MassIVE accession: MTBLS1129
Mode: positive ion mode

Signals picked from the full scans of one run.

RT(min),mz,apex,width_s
2.18,533.328,5.5e3,2
2.18,333.212,4.4e3,2
2.18,267.169,7.4e3,2
2.18,506.861,6.6e3,3
2.18,390.204,5.5e3,3
2.19,243.133,1.1e4,2
2.19,557.340,5.2e3,2
2.19,272.169,4.3e3,3
2.19,408.883,2.0e4,2
2.19,419.214,8.7e3,2
2.19,612.819,6.1e3,2
2.19,489.268,4.4e3,3
2.19,421.533,3.8e3,2
2.20,345.195,7.8e3,2
2.20,207.110,1.2e4,2
2.20,201.044,7.4e3,2
2.20,543.622,6.3e3,3
2.20,389.238,4.4e3,2
2.21,236.073,4.8e3,25
2.22,403.555,9.0e3,2
2.22,231.907,4.5e3,4
2.22,433.562,3.6e3,2
2.22,334.160,7.4e3,2
2.22,272.933,6.3e3,7
2.22,482.759,5.9e3,2
2.22,386.704,4.6e3,2
2.23,297.169,5.5e3,2
2.23,228.100,3.7e3,2
2.23,517.262,8.9e3,2
2.23,729.412,7.0e3,2
2.23,630.347,3.9e3,2
2.23,561.280,3.8e3,2
2.23,554.301,3.7e3,2
2.24,384.184,8.7e3,2
2.24,561.286,4.4e3,3
2.24,600.546,4.1e3,2
2.24,302.195,2.8e4,2
2.24,485.359,1.2e4,2
2.24,600.801,6.3e3,2
2.24,394.718,3.7e3,3
2.25,621.760,1.3e4,2
2.25,588.786,6.5e3,2
2.25,610.768,6.2e3,2
2.26,424.700,7.6e3,2
2.27,185.022,1.4e4,83
2.27,391.227,8.6e3,2
2.27,142.976,1.5e4,25
2.28,229.155,1.5e4,1
2.28,433.167,1.4e4,2
2.28,476.758,5.5e3,2
2.28,309.695,5.4e3,2
2.28,462.222,5.0e3,2
2.28,318.175,4.7e3,2
2.29,434.902,3.6e3,2
2.29,500.923,1.3e4,2
2.29,560.773,6.6e3,3
2.29,543.954,6.3e3,2
2.29,366.217,4.4e3,2
2.29,340.684,4.1e3,3
2.29,582.756,3.8e3,2
2.30,262.133,7.5e3,2
2.30,503.620,5.3e3,2
2.30,277.103,4.2e3,2
2.30,239.149,1.3e4,3
2.30,636.293,4.2e3,2
2.30,230.138,4.2e3,5
2.31,298.097,3.0e4,5
2.31,136.061,8.9e3,5
2.31,272.933,7.4e3,5
2.31,544.058,5.8e3,2
2.31,230.141,5.2e3,2
2.31,571.057,5.1e3,2
2.31,543.806,4.6e3,2
2.31,382.207,4.2e3,2
2.31,570.807,4.1e3,3
2.31,320.080,4.1e3,5
2.31,353.218,3.6e3,4
2.32,375.188,2.1e4,2
2.32,551.559,7.4e3,2
2.32,551.310,5.9e3,2
2.32,734.742,3.9e3,2
2.32,367.195,5.0e3,2
2.32,634.339,3.7e3,2
2.33,401.249,7.8e3,2
2.33,334.139,5.8e3,2
2.33,229.155,1.0e4,2
2.33,346.223,9.2e3,2
2.33,348.176,5.1e3,3
2.33,318.166,3.7e3,3
2.34,243.184,2.0e4,2
2.34,227.081,9.3e3,2
2.34,166.123,5.8e3,2
2.34,430.727,4.3e3,2
2.34,170.060,2.6e4,2
2.34,289.049,2.0e4,2
2.34,159.092,1.8e4,2
2.34,132.081,1.6e4,2
2.34,117.057,1.4e4,2
2.34,115.054,1.4e4,2
2.34,188.318,1.1e4,1
2.34,235.671,1.1e4,3
2.34,130.065,9.8e3,2
2.34,622.327,9.8e3,2
2.34,470.332,8.6e3,2
2.34,244.165,8.4e3,3
2.34,142.065,8.2e3,2
2.34,622.077,8.1e3,2
2.34,306.039,8.1e3,2
2.34,373.000,7.8e3,2
2.34,243.044,6.8e3,2
2.34,145.085,5.2e3,1
2.34,498.063,4.7e3,2
2.34,664.972,4.6e3,2
2.34,586.297,4.6e3,3
2.34,497.864,4.4e3,2
2.34,199.188,4.2e3,105
2.34,120.080,3.9e3,3
2.34,160.076,3.8e3,2
2.34,178.133,3.8e3,3
2.34,586.543,3.7e3,3
2.34,273.071,3.6e3,2
2.34,329.196,3.6e3,2
2.34,357.250,3.6e3,3
2.35,227.078,1.2e4,3
2.35,389.204,5.8e3,2
2.35,302.081,5.6e3,3
2.35,261.143,5.5e3,2
2.35,447.133,4.2e3,2
2.35,590.309,8.1e3,3
2.35,815.328,4.9e3,2
2.35,589.796,4.4e3,3
2.36,366.184,5.4e3,2
2.36,416.246,4.9e3,3
2.37,708.361,9.2e3,3
2.37,708.107,6.7e3,2
2.37,566.889,5.9e3,2
2.37,590.059,5.3e3,3
2.37,567.089,5.3e3,2
2.37,566.690,4.2e3,3
2.37,708.859,3.9e3,2
2.37,231.904,4.4e3,3
2.38,734.302,2.0e4,2
2.38,386.628,1.6e4,2
2.38,577.260,2.8e4,2
2.38,441.331,7.0e3,2
2.38,221.169,4.4e3,2
2.38,475.506,3.7e3,3
2.39,718.041,3.7e3,2
2.39,114.091,3.6e3,3
2.39,435.234,7.9e3,3
2.39,281.113,7.1e3,2
2.39,682.040,6.0e3,3
2.39,435.485,4.6e3,2
2.39,231.910,4.3e3,4
2.40,279.096,6.6e3,7
2.40,534.291,5.0e3,2
2.40,437.261,2.1e4,2
2.40,692.043,7.5e3,2
2.40,438.258,4.7e3,2
2.40,448.254,4.5e3,2
2.41,459.243,3.6e3,2
2.41,521.286,3.6e3,2
2.42,197.172,1.0e4,103
2.42,482.258,7.5e3,2
2.42,482.509,6.6e3,2
2.42,488.729,6.6e3,2
2.42,277.117,4.0e3,2
2.42,448.747,3.8e3,2
2.42,261.143,2.0e4,2
2.43,442.559,5.7e3,2
2.43,676.336,5.2e3,2
2.43,390.186,4.5e3,2
2.43,464.570,8.3e3,2
2.43,293.701,5.0e3,2
2.43,339.163,4.8e3,2
2.43,718.308,3.9e3,2
2.43,352.149,3.8e3,2
2.44,305.158,3.6e4,2
2.44,283.175,1.4e4,2
2.44,713.374,1.1e4,2
2.44,272.936,7.2e3,8
2.44,488.565,7.2e3,2
2.44,686.317,6.0e3,2
2.44,366.677,4.4e3,2
2.44,533.867,4.3e3,2
2.44,667.076,3.9e3,2
2.45,155.154,1.3e4,2
2.45,239.966,8.2e3,34
2.45,231.907,5.2e3,7
2.45,517.302,4.3e3,2
2.46,316.212,1.4e4,2
2.46,361.677,5.2e3,2
2.46,257.979,1.1e4,53
2.47,272.933,7.3e3,2
2.47,274.968,3.8e3,16
2.48,301.119,1.0e4,4
2.48,279.092,7.0e3,23
2.48,346.232,6.1e3,2
2.48,458.585,2.1e4,2
2.48,687.370,7.6e3,2
2.48,491.756,5.9e3,2
2.48,430.886,4.9e3,3
2.48,469.776,4.2e3,2
2.49,333.878,6.8e3,2
2.49,471.232,5.0e3,2
2.49,500.315,4.7e3,2
2.49,424.898,1.5e4,2
2.49,636.839,7.1e3,2
2.49,425.564,4.4e3,2
2.50,384.770,9.5e3,2
2.50,520.240,1.1e4,2
2.50,760.882,1.1e4,3
2.50,779.855,6.0e3,3
2.50,174.021,4.4e3,1
2.50,771.870,4.3e3,3
2.50,263.138,3.8e3,3
2.51,438.914,6.7e3,2
2.51,379.712,4.5e3,2
2.51,382.160,3.7e3,3
2.52,362.888,2.8e4,1
2.52,316.055,2.0e4,1
2.52,198.941,1.6e4,1
2.52,88.023,9.2e3,1
2.52,429.253,8.8e3,2
2.52,231.908,8.0e3,29
2.52,120.081,6.9e3,3
2.52,605.799,6.0e3,2
2.52,391.552,4.4e3,2
2.52,501.774,4.1e3,3
2.53,585.373,8.9e3,2
2.53,272.936,8.4e3,4
2.53,380.222,7.8e3,2
2.54,765.370,1.7e4,2
2.54,523.233,1.1e4,2
2.54,392.676,8.3e3,2
2.54,295.130,6.4e3,2
2.54,535.881,3.6e3,2
2.54,392.928,6.1e3,3
2.54,361.198,3.9e3,2
2.55,588.525,6.1e3,2
2.55,396.873,5.6e3,2
2.55,820.901,4.5e3,2
2.55,560.256,3.6e3,2
2.56,344.228,1.4e4,2
2.56,588.776,7.4e3,2
2.56,784.697,4.1e3,2
2.56,130.159,4.1e3,6
2.56,349.184,3.2e4,2
2.56,327.200,1.8e4,2
2.56,416.219,4.8e3,2
2.57,218.151,5.0e3,83
2.57,392.182,4.9e3,2
2.57,147.092,4.8e3,2
2.58,653.324,7.4e3,2
2.58,165.046,4.1e3,38
2.58,463.910,1.4e4,2
2.58,358.201,9.0e3,2
2.58,546.776,5.5e3,2
2.58,695.361,5.3e3,2
2.59,526.294,5.4e3,2
2.59,526.044,5.2e3,2
2.59,546.525,5.1e3,2
2.59,472.289,4.3e3,3
2.59,372.219,3.9e3,4
2.59,527.292,3.7e3,2
2.59,559.357,5.8e3,2
2.59,578.799,5.5e3,3
2.59,527.041,4.4e3,2
2.60,386.733,5.0e3,2
2.60,545.293,4.2e3,2
2.60,246.170,2.1e4,2
2.60,627.829,5.0e3,2
2.60,554.288,3.6e3,2
2.61,828.421,1.9e4,3
2.61,528.778,1.5e4,2
2.61,423.424,1.0e4,2
2.61,770.734,9.9e3,2
2.61,452.730,9.1e3,3
2.61,660.916,8.1e3,2
2.61,828.758,7.0e3,2
2.61,660.633,6.9e3,3
2.61,770.568,6.7e3,2
2.61,394.852,4.9e3,3
2.61,704.702,4.7e3,2
2.61,661.062,4.6e3,3
2.61,578.178,4.4e3,2
2.61,578.430,4.3e3,2
2.61,538.283,4.2e3,1
2.61,679.357,4.0e3,3
2.61,753.397,3.6e3,2
2.61,710.078,3.4e4,2
2.61,709.935,3.4e4,2
2.61,828.090,2.8e4,2
2.61,710.221,2.6e4,2
2.61,709.794,2.5e4,2
2.61,828.427,2.1e4,2
2.61,827.920,2.0e4,2
2.61,529.030,1.7e4,2
2.61,710.366,1.6e4,2
2.61,621.322,1.3e4,2
2.61,621.446,1.2e4,2
2.61,993.506,1.1e4,2
2.61,993.703,1.0e4,2
2.61,709.651,1.0e4,3
2.61,710.508,8.9e3,2
2.61,621.572,8.7e3,2
2.61,660.774,8.3e3,3
2.61,993.305,7.8e3,3
2.61,993.907,7.7e3,2
2.61,827.756,7.5e3,3
2.61,423.626,6.8e3,2
2.61,70.013,5.5e3,116
2.61,771.066,5.1e3,3
2.61,994.105,5.0e3,3
2.61,834.245,4.8e3,2
2.61,679.070,4.7e3,3
2.61,529.530,4.7e3,2
2.61,679.211,4.4e3,3
2.61,578.304,4.2e3,2
2.61,792.077,4.0e3,3
2.61,678.923,4.0e3,3
2.61,621.070,3.8e3,3
2.62,448.189,1.9e4,2
2.62,671.781,1.0e4,2
2.62,621.197,8.9e3,3
2.62,367.540,6.6e3,2
2.62,229.133,6.3e3,2
2.62,834.413,6.0e3,3
2.62,460.839,4.8e3,2
2.62,663.794,4.8e3,2
2.62,516.290,4.4e3,2
2.62,745.419,6.9e3,2
2.62,550.804,5.0e3,2
2.62,605.330,4.8e3,2
2.62,399.522,4.3e3,2
2.62,373.215,4.2e3,2
2.62,392.187,3.6e3,2
2.63,590.257,6.4e3,2
2.63,357.502,3.7e3,2
2.63,763.353,3.7e3,2
2.63,403.893,3.6e3,2
2.63,516.778,1.3e4,2
2.63,575.340,5.3e3,2
2.63,498.783,5.1e3,2
2.63,498.530,5.1e3,2
2.63,664.368,4.4e3,2
2.63,456.847,3.7e3,2
2.63,177.138,3.6e3,5
2.64,383.898,6.8e3,2
2.64,351.701,8.7e3,3
2.64,496.755,4.9e3,2
2.65,254.141,4.4e3,2
2.65,507.935,4.1e3,2
2.65,530.278,3.8e3,2
2.65,733.843,3.6e3,2
2.65,494.776,8.9e3,3
2.66,395.215,4.1e3,2
2.67,388.253,1.9e4,2
2.67,393.208,1.8e4,2
2.67,371.228,8.8e3,2
2.67,391.948,6.4e3,2
2.67,392.198,5.7e3,2
2.67,458.257,5.5e3,3
2.67,522.260,4.0e3,2
2.67,325.207,3.8e3,2
2.67,593.905,3.6e3,2
2.67,466.301,5.4e3,2
2.67,494.272,5.1e3,2
2.68,398.732,7.2e3,2
2.68,599.392,4.5e3,2
2.68,494.021,3.7e3,3
2.69,704.340,4.5e3,2
2.69,336.193,4.1e3,2
2.69,543.616,3.2e4,2
2.69,215.125,1.2e4,4
2.69,417.451,7.1e3,2
2.69,605.308,6.6e3,3
2.69,814.916,6.4e3,2
2.69,465.254,3.7e3,2
2.69,627.297,3.7e3,3
2.70,617.361,2.2e4,2
2.70,433.194,1.2e4,2
2.70,272.186,1.0e4,2
2.70,556.263,5.2e3,2
2.70,328.160,5.1e3,2
2.70,220.026,3.6e3,3
2.70,325.147,3.6e3,2
2.70,387.162,2.2e4,2
2.71,777.884,1.5e4,2
2.71,147.091,1.2e4,3
2.71,541.285,9.6e3,2
2.71,777.632,8.8e3,2
2.71,330.204,4.6e3,2
2.71,346.199,3.9e3,4
2.71,758.974,1.7e4,2
2.71,758.771,1.4e4,2
2.71,759.170,1.4e4,2
2.71,948.463,1.2e4,2
2.71,948.211,8.5e3,2
2.71,759.373,8.4e3,3
